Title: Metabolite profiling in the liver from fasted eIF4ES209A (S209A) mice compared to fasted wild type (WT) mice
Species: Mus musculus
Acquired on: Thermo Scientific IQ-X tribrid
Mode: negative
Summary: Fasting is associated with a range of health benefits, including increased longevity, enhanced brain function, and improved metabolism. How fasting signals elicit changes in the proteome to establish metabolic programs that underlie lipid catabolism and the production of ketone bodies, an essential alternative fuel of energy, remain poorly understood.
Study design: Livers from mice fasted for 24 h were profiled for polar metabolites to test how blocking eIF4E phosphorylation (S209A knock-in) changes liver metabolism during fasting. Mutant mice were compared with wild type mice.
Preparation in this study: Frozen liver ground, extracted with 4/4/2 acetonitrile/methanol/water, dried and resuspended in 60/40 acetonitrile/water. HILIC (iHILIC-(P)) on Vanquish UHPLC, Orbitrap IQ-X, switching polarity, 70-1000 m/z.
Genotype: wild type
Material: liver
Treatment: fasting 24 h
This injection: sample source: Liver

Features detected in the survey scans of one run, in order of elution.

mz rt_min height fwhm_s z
375.131 3.80 2.1e4 12 -
472.162 3.80 1.8e4 9 -
172.062 3.80 1.7e4 9 -
195.051 3.80 1.6e4 10 -
150.023 3.82 2.0e5 6 -
166.018 3.82 1.4e5 15 1
87.045 3.82 8.5e4 12 -
232.119 3.82 7.5e4 7 1
143.046 3.82 7.4e4 8 -
313.090 3.82 4.0e4 10 -
130.051 3.82 4.0e4 12 -
354.142 3.82 3.7e4 10 -
113.061 3.82 3.6e4 9 -
158.987 3.82 3.6e4 10 -
140.072 3.82 3.5e4 13 -
541.172 3.82 2.8e4 9 1
288.120 3.82 2.6e4 9 -
329.085 3.82 2.5e4 9 -
364.067 3.82 2.4e4 9 -
170.997 3.82 2.2e4 12 -
189.004 3.82 1.8e4 10 -
194.057 3.82 1.3e4 9 -
135.044 3.85 2.4e5 12 1
191.020 3.85 1.5e5 12 -
122.976 3.85 1.4e5 13 -
326.111 3.85 1.3e5 12 1
136.007 3.85 1.2e5 12 1
477.177 3.85 9.4e4 12 1
288.072 3.85 7.7e4 12 1
107.036 3.85 7.4e4 10 -
227.129 3.85 5.9e4 13 1
208.062 3.85 5.6e4 10 1
164.072 3.85 5.4e4 10 -
326.125 3.85 5.3e4 9 1
124.007 3.85 5.2e4 9 -
437.087 3.85 5.1e4 10 1
312.095 3.85 5.0e4 9 -
95.025 3.85 4.2e4 12 -
555.168 3.85 3.8e4 10 1
331.077 3.85 3.1e4 10 -
